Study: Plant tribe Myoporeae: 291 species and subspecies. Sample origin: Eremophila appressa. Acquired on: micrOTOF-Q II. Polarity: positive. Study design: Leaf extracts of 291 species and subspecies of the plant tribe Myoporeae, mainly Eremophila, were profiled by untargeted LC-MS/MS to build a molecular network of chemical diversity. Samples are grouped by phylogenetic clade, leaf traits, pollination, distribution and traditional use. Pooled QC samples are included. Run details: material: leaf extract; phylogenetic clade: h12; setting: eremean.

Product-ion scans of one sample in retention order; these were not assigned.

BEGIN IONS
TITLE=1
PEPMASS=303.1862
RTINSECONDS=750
69.072 9
91.053 6
95.086 19
97.059 7
98.072 5
105.069 26
107.083 6
109.102 6
119.084 7
123.118 7
131.084 7
133.064 100
134.069 23
135.118 7
143.087 7
151.107 6
153.125 9
159.080 7
159.117 9
161.087 6
183.118 7
227.141 9
END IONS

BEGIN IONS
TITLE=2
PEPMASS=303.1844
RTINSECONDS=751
69.069 8
79.055 4
81.072 4
83.086 3
95.084 7
97.064 3
103.051 3
105.069 21
107.083 3
109.100 3
115.054 5
117.069 3
125.131 3
131.047 5
131.083 3
133.064 100
134.068 8
135.117 3
151.112 2
153.127 12
159.075 2
257.190 2
END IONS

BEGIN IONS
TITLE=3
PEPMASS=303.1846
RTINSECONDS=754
69.070 6
79.053 2
83.084 3
91.053 2
95.085 4
97.065 3
103.055 3
105.070 17
109.101 4
115.055 6
123.118 2
131.050 2
131.083 3
133.065 100
134.069 10
135.080 3
135.116 5
147.082 3
153.127 11
END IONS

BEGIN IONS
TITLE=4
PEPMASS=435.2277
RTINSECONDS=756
213.090 10
227.142 13
255.176 32
256.173 11
261.183 8
265.175 12
283.172 79
284.176 18
285.181 13
293.158 12
293.177 14
299.201 10
301.179 15
311.166 66
312.169 21
313.173 8
329.174 100
330.178 28
347.189 59
348.200 8
353.213 13
399.208 16
END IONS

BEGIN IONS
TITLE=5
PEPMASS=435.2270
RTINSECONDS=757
213.087 11
227.137 11
255.172 34
256.180 8
261.187 9
265.159 16
267.177 9
283.169 90
284.172 26
285.178 10
293.154 11
301.182 19
302.182 7
311.165 79
312.161 22
329.175 100
330.173 28
347.184 57
348.194 9
353.205 10
399.219 18
400.234 7
END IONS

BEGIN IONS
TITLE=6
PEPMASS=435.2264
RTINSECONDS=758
151.110 5
227.140 8
227.172 7
255.175 24
256.187 6
265.161 17
267.170 6
283.166 100
284.174 12
293.150 6
301.178 23
302.177 6
311.166 57
312.171 14
329.176 74
330.178 12
331.186 7
347.183 40
348.184 16
353.207 9
399.225 11
400.214 7
END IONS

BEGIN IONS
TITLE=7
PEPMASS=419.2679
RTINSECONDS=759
81.075 6
115.073 11
117.069 15
119.085 11
121.099 9
128.062 8
129.069 77
130.072 11
147.080 100
148.081 16
159.078 7
159.121 15
171.116 15
173.127 7
185.128 8
227.178 14
255.167 10
273.189 26
274.185 8
285.191 6
291.179 11
319.179 7
END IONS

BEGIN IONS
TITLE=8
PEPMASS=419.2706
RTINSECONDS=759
91.054 5
117.069 14
119.084 13
129.070 64
130.078 5
147.081 100
148.083 17
159.120 13
169.096 4
171.117 15
197.128 5
227.181 10
255.182 5
267.172 4
273.182 19
274.189 4
285.186 6
287.214 4
291.199 5
297.196 4
315.195 7
333.205 5
END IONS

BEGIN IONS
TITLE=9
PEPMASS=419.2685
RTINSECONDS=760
117.070 11
119.084 18
128.059 5
129.069 50
130.070 7
147.079 100
148.084 13
159.118 11
171.118 9
177.133 4
183.102 5
227.180 7
255.176 4
273.185 28
274.186 5
275.178 4
285.195 5
291.201 8
299.196 5
315.199 6
317.202 4
376.237 5
END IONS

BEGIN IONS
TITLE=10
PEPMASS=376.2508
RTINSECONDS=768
81.067 56
129.070 71
135.082 53
167.082 41
209.132 60
223.176 44
292.208 100
293.192 89
302.195 81
303.225 56
339.289 41
END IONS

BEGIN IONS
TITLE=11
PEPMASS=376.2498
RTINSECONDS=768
73.078 26
129.068 39
131.082 29
133.061 32
147.082 31
161.132 25
209.126 67
213.166 31
218.125 40
292.201 56
293.182 100
294.186 35
302.179 99
358.260 34
END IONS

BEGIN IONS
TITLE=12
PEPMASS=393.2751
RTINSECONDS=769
105.078 4
147.090 3
161.098 3
171.116 4
203.140 3
231.142 3
255.175 5
287.198 12
287.260 4
289.189 5
302.190 3
305.247 4
317.233 4
376.258 100
377.260 28
378.282 4
END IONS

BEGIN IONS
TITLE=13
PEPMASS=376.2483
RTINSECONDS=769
125.089 9
135.074 7
144.086 9
163.080 8
208.152 17
209.124 49
210.126 13
218.138 7
219.110 13
225.140 7
275.169 10
282.203 8
292.200 76
293.189 54
294.189 18
299.210 11
302.184 100
303.186 13
358.243 20
358.292 12
359.249 10
374.226 8
END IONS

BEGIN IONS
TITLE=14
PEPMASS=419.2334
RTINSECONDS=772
115.055 6
117.069 25
133.065 11
143.047 10
143.082 6
161.059 100
162.063 7
187.076 5
189.091 6
215.106 8
229.132 8
239.105 10
257.187 7
267.175 11
277.164 5
285.182 16
295.174 13
303.196 17
313.181 32
331.190 44
332.200 9
349.203 24
END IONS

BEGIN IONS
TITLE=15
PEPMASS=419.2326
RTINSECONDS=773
115.054 10
117.069 40
133.066 9
161.060 100
162.064 10
187.068 8
187.147 8
215.116 11
229.129 14
231.108 7
239.101 12
267.168 18
277.154 10
285.185 19
295.168 27
303.197 16
313.177 48
314.181 16
315.203 13
331.189 60
332.190 10
349.197 38
END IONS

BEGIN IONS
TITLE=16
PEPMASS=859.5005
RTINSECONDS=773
299.198 12
300.197 3
317.207 10
331.190 100
332.192 18
333.203 2
335.227 2
349.202 33
350.205 7
387.258 2
419.229 4
437.257 4
440.297 4
END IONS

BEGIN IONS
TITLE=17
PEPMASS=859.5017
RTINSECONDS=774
299.200 12
317.207 10
331.189 100
332.195 21
333.196 3
349.200 34
350.202 9
419.245 2
437.261 4
440.294 4
END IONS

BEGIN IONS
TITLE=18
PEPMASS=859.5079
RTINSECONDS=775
299.203 9
300.208 2
317.210 8
317.259 3
331.190 100
332.194 17
333.207 2
335.222 2
349.201 33
350.203 7
387.255 4
419.245 2
437.253 3
438.305 2
440.313 4
END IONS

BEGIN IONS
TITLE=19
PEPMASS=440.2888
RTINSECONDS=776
121.098 8
123.117 5
131.083 11
145.104 8
149.094 12
159.116 7
161.094 7
169.122 8
201.128 8
260.162 5
271.170 31
281.187 19
282.196 8
287.196 32
288.212 8
289.182 42
299.201 100
300.201 21
317.193 33
318.216 14
332.190 5
335.190 7
END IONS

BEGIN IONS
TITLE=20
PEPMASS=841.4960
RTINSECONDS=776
299.199 29
300.204 10
300.259 3
301.202 3
317.210 11
318.211 3
331.190 100
331.338 3
332.197 19
333.223 3
349.205 28
350.201 6
387.250 8
388.238 4
388.296 4
405.259 5
406.260 3
419.249 5
437.246 4
440.309 3
596.774 3
717.656 3
END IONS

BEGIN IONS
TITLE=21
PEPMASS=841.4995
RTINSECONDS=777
299.200 24
300.208 6
317.212 6
318.216 2
331.191 100
331.324 2
332.197 21
333.200 4
349.198 41
350.211 3
351.198 3
386.755 2
387.254 9
387.310 3
388.252 2
405.225 2
405.269 3
417.274 2
419.251 4
421.245 3
423.226 2
437.243 7
END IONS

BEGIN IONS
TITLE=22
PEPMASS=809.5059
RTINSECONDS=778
209.153 3
281.189 4
299.200 100
300.204 18
301.212 7
317.210 63
318.215 12
387.254 11
388.261 3
405.262 23
406.265 7
END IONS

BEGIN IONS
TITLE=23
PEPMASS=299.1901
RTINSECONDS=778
81.070 27
91.054 27
93.071 31
105.071 79
107.085 31
117.070 34
119.085 41
129.068 39
131.085 91
133.101 30
143.087 100
145.101 50
155.086 44
157.103 63
159.116 32
169.100 72
171.120 41
183.117 76
185.133 44
197.132 47
211.150 37
225.163 46
END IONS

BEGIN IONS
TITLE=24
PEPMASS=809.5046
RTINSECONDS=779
209.156 2
281.192 4
287.199 2
299.201 100
300.202 17
301.217 7
317.211 77
318.213 16
387.251 13
388.255 3
405.264 22
406.267 8
END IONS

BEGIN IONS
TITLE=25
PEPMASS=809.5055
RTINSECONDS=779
281.190 3
299.200 100
300.204 18
301.214 8
317.211 73
318.213 13
387.253 14
388.256 4
405.262 25
406.262 8
END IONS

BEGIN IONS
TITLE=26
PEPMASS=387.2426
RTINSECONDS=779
71.049 26
93.070 19
95.086 15
105.069 22
129.070 36
131.086 51
132.092 14
143.088 33
145.102 23
157.102 55
159.114 17
169.099 20
183.116 26
185.133 19
197.134 32
211.149 17
225.164 32
253.194 17
271.172 16
281.191 17
299.200 100
387.245 16
END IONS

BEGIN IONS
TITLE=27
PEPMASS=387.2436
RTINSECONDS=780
71.049 24
93.068 19
105.070 19
119.086 16
129.070 32
131.085 54
133.104 13
143.087 28
145.099 23
157.100 60
169.102 16
171.117 13
183.118 17
185.131 19
197.131 33
211.149 18
225.164 40
253.191 14
271.170 18
281.188 13
299.201 100
300.205 15
END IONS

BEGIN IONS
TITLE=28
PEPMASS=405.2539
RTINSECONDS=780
131.086 14
143.089 10
145.101 9
147.083 12
159.114 13
183.117 11
185.133 9
187.111 9
187.146 10
201.128 14
215.142 9
253.195 24
254.198 8
259.168 8
271.205 20
281.190 30
287.199 35
289.215 10
299.201 100
300.205 27
317.209 46
318.216 13
END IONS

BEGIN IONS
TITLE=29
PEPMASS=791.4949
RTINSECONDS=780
281.193 12
299.200 100
300.207 12
301.212 30
315.199 9
317.212 24
345.207 17
346.215 9
387.251 90
388.250 22
403.247 9
405.261 14
415.245 12
597.386 13
598.395 10
615.396 18
615.464 16
685.441 14
686.458 11
703.446 47
704.467 19
791.502 42
END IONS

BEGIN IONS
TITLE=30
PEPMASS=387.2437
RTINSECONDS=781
71.049 34
105.068 25
107.085 20
129.069 39
131.088 51
143.087 49
145.099 36
155.086 16
157.102 56
159.117 27
169.105 18
171.120 27
183.117 26
185.135 21
197.134 38
213.164 17
225.161 58
253.195 16
271.168 24
299.201 100
300.201 28
369.237 16
END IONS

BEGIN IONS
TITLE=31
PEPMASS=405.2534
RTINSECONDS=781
95.089 8
117.071 9
119.085 9
129.069 9
131.084 13
133.100 9
145.102 13
147.080 15
171.118 10
173.129 9
183.114 10
197.133 15
201.128 12
253.191 17
271.203 18
281.191 30
287.202 25
289.213 8
299.200 100
300.201 21
317.212 31
318.211 13
END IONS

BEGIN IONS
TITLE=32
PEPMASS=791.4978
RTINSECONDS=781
281.185 11
299.201 100
300.203 20
301.216 31
317.206 30
318.211 9
345.205 21
387.252 84
388.248 27
389.276 9
405.265 13
415.266 15
597.397 27
599.393 15
615.402 21
616.439 14
685.435 23
686.452 10
703.456 62
704.461 33
773.513 11
791.499 42
END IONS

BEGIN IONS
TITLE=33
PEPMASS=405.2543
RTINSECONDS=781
81.071 10
129.070 10
131.084 19
143.085 9
145.102 8
147.083 18
151.112 8
159.115 8
185.133 10
187.112 9
197.131 16
225.163 10
253.194 24
271.209 23
281.192 28
282.193 8
287.202 27
289.221 11
299.200 100
300.199 23
317.210 45
318.213 12
END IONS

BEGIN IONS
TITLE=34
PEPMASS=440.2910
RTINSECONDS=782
117.071 7
121.103 8
131.086 15
133.104 7
149.097 18
159.116 6
173.134 10
183.148 7
187.146 6
225.162 6
253.193 13
271.205 19
281.190 15
287.202 27
288.211 8
289.214 10
299.200 100
300.203 25
301.210 13
317.210 56
318.213 12
333.203 9
END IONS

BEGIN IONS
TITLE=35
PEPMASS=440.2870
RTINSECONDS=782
121.102 6
131.088 10
149.095 21
169.119 10
185.130 7
197.134 8
253.194 9
259.167 7
269.188 9
271.204 13
281.193 22
287.198 42
288.201 12
289.217 6
297.189 8
299.200 100
300.202 21
301.213 12
315.192 7
317.213 48
318.216 17
333.199 6
END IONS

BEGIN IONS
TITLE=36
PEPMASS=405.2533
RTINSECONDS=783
81.077 7
129.069 16
131.087 9
133.098 7
147.082 16
151.110 7
171.113 8
173.130 9
183.117 8
185.133 10
197.130 7
201.125 10
225.160 8
253.193 13
271.206 19
281.190 21
287.198 16
289.224 10
299.201 100
300.204 19
317.210 35
318.226 8
END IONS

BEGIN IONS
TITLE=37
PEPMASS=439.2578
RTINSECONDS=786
85.065 18
149.055 13
149.089 12
151.112 24
255.174 12
259.173 25
273.185 38
274.191 11
283.171 22
284.171 13
287.199 26
289.218 12
299.202 63
300.198 12
301.180 100
302.184 31
315.191 15
317.215 41
318.212 12
319.191 67
320.189 13
337.206 16
END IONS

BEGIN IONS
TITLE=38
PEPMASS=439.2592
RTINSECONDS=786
85.063 11
149.058 10
149.096 8
151.112 23
185.094 10
255.172 22
259.174 8
273.185 30
274.183 9
281.186 8
283.169 47
284.168 10
287.199 17
291.195 13
299.200 36
301.182 100
302.180 26
315.189 10
317.229 13
319.189 53
320.201 13
337.198 16
END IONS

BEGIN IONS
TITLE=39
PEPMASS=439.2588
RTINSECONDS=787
85.065 9
123.089 7
149.059 24
151.110 20
187.113 7
203.108 9
219.138 8
237.158 10
255.174 19
273.187 36
274.191 7
281.184 8
283.169 40
287.200 13
291.198 9
299.199 18
301.179 100
302.183 24
317.216 8
319.190 71
320.197 16
337.196 22
END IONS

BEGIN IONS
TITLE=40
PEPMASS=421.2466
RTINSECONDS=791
117.070 15
135.079 47
145.065 100
146.067 14
147.076 9
147.114 6
151.109 8
163.075 27
201.123 6
269.192 14
271.202 6
273.187 12
275.162 7
285.181 8
287.197 10
289.217 6
297.180 12
303.189 12
315.193 11
317.211 8
319.191 12
333.209 8
END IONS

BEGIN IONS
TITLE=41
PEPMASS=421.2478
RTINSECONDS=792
95.088 7
117.071 22
135.081 43
145.064 100
146.068 12
159.117 10
163.076 22
171.120 9
199.144 8
261.188 10
269.181 15
273.178 9
275.159 8
285.183 10
287.204 9
291.191 8
297.182 8
303.196 24
315.199 15
317.203 12
333.203 10
357.245 7
END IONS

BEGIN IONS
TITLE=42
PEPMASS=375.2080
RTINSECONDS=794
67.055 39
83.048 87
95.049 100
95.087 13
96.053 18
113.095 20
119.086 18
123.115 13
135.077 14
147.077 12
149.093 12
175.110 14
175.147 17
183.117 12
191.146 18
201.129 75
239.177 14
267.174 14
285.186 23
297.185 12
302.189 12
315.193 38
END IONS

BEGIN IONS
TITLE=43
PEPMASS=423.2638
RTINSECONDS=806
147.078 12
151.114 11
157.103 12
159.113 17
201.125 23
203.140 13
211.148 11
213.162 37
241.158 22
257.192 18
259.168 19
271.205 32
273.186 21
281.192 31
289.215 59
290.216 15
299.198 56
300.201 16
301.174 20
317.208 100
318.209 29
335.221 12
END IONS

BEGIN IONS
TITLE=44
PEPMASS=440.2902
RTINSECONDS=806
149.146 8
161.095 6
189.132 7
213.161 10
215.145 7
241.158 7
257.192 6
259.166 8
271.206 16
281.189 12
289.217 32
290.217 15
299.196 41
300.208 14
301.221 5
315.197 8
317.210 100
318.214 21
335.215 17
336.226 7
377.246 7
405.262 9
END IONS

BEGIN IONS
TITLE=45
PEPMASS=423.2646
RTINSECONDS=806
145.102 12
147.080 12
151.109 9
157.101 9
187.114 9
189.127 9
191.145 10
197.138 10
201.126 13
213.163 29
241.156 13
254.199 9
257.190 15
259.169 21
271.202 29
281.187 17
289.214 40
290.226 11
299.200 64
317.208 100
318.212 22
335.218 10
END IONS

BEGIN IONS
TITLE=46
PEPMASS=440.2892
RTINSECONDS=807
159.117 7
177.127 7
197.132 6
221.153 8
243.176 8
247.173 5
253.192 8
257.192 10
259.164 11
271.209 15
281.192 8
289.219 21
290.217 10
299.197 46
301.213 7
315.193 7
317.210 100
318.212 21
319.219 8
335.218 14
405.258 13
423.276 5
END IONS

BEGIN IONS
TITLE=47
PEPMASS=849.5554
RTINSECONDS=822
131.077 2
149.096 7
283.231 2
301.215 60
302.219 8
302.284 3
303.222 3
319.227 100
320.232 22
407.285 11
408.286 3
425.281 4
426.304 3
END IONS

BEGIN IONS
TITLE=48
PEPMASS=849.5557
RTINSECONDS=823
149.097 6
301.216 51
302.219 10
319.226 100
320.230 19
321.227 2
407.277 16
408.283 3
425.281 4
END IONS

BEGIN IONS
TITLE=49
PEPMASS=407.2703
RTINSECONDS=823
81.069 7
95.086 6
131.085 11
132.087 6
135.117 8
145.102 12
147.115 6
149.106 7
173.135 6
203.137 9
227.183 7
231.145 6
245.152 6
255.210 9
273.219 11
283.206 21
284.204 7
287.201 6
301.217 100
301.317 6
302.218 19
319.229 16
END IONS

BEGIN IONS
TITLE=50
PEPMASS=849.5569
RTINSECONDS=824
149.096 10
301.216 56
302.219 12
319.226 100
320.228 21
321.227 3
407.278 14
408.282 4
425.296 3
END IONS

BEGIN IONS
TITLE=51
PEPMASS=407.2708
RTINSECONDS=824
81.069 5
105.069 6
131.090 6
143.088 5
145.098 11
147.118 9
159.118 7
160.121 8
163.116 7
171.110 6
189.133 6
191.150 5
245.230 5
255.209 11
273.214 19
283.208 23
301.215 100
302.224 24
303.211 6
319.226 11
319.298 5
375.255 6
END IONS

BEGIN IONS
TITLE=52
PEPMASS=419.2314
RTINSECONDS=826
71.050 8
111.081 9
123.120 9
133.107 8
148.120 8
151.109 29
187.109 13
199.110 8
201.136 8
215.135 11
225.128 9
285.183 100
286.189 23
287.196 10
295.172 16
299.193 17
313.184 21
314.185 10
331.188 24
331.251 11
333.209 8
349.192 11
END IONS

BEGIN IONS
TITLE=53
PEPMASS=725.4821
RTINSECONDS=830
91.055 2
133.101 34
134.104 4
153.127 6
171.138 36
172.144 3
285.222 4
303.231 100
304.232 21
363.259 2
END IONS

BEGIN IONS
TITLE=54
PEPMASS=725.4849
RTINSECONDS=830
133.102 38
134.103 3
153.127 9
171.138 41
172.141 4
285.217 4
303.232 100
304.236 20
END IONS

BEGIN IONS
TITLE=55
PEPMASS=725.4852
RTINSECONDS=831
133.100 44
134.103 5
153.128 7
171.137 44
172.143 4
285.226 4
299.242 2
303.231 100
304.234 16
305.241 3
363.253 4
END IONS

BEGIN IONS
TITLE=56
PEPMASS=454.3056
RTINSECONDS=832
131.087 8
149.099 5
173.140 5
187.107 6
197.130 6
203.139 5
209.152 7
243.167 5
253.192 9
269.187 8
271.162 12
271.200 10
281.189 17
287.198 35
288.209 8
288.249 6
289.210 14
299.200 100
300.203 24
301.206 6
317.210 49
318.213 19
END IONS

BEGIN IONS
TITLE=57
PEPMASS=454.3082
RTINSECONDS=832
119.082 5
131.084 14
149.097 16
183.106 6
187.145 7
197.128 5
201.131 7
225.159 6
241.163 6
253.201 8
259.166 6
271.203 13
281.194 14
282.186 5
287.199 38
288.198 11
289.218 6
299.200 100
300.205 19
301.188 7
317.210 47
318.209 20
END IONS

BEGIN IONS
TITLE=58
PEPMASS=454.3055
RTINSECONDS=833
131.090 13
149.096 8
215.143 9
219.134 9
243.179 7
253.191 10
254.193 7
259.168 7
269.199 8
271.200 13
281.193 15
287.194 38
288.206 7
289.221 10
290.217 7
299.200 100
300.208 23
301.201 13
317.211 67
318.211 12
319.212 7
333.211 7
END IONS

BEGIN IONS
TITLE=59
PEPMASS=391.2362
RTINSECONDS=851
105.072 12
131.085 16
133.063 26
135.081 21
161.096 13
169.100 35
171.116 12
173.095 17
183.118 22
185.096 26
187.111 60
201.130 12
209.131 17
239.177 52
249.158 18
257.189 22
267.173 60
268.176 16
285.182 100
286.183 24
303.193 21
376.258 21
END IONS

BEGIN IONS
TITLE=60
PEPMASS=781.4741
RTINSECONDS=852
169.100 4
187.111 4
239.184 10
240.182 2
243.172 3
257.194 3
257.246 2
258.194 3
267.174 34
268.176 10
285.185 89
286.188 23
287.190 3
303.194 100
304.199 16
305.194 3
321.195 2
373.239 9
374.239 2
391.248 39
392.250 14
393.253 2
END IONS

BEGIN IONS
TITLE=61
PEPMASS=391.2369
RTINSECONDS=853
81.070 13
105.069 13
133.063 23
135.078 33
143.086 12
145.101 14
169.099 27
171.115 13
183.117 27
185.096 23
187.111 63
188.117 12
201.125 14
209.133 14
239.177 60
240.183 14
257.190 25
267.175 55
268.177 13
285.183 100
286.191 15
303.193 23
END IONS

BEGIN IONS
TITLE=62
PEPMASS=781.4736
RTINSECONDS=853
135.079 4
187.112 3
239.179 9
257.188 3
267.175 32
268.180 5
275.163 3
275.198 2
285.183 100
286.189 17
303.196 82
304.198 19
321.202 3
373.235 8
374.236 2
391.246 42
392.255 9
393.256 2
781.469 2
END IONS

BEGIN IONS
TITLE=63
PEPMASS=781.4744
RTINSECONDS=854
135.080 3
169.117 2
185.098 2
187.112 3
239.179 10
257.190 3
267.174 31
268.177 5
285.184 100
286.187 17
303.195 83
304.197 16
373.238 7
374.238 2
391.247 44
392.253 14
393.245 2
END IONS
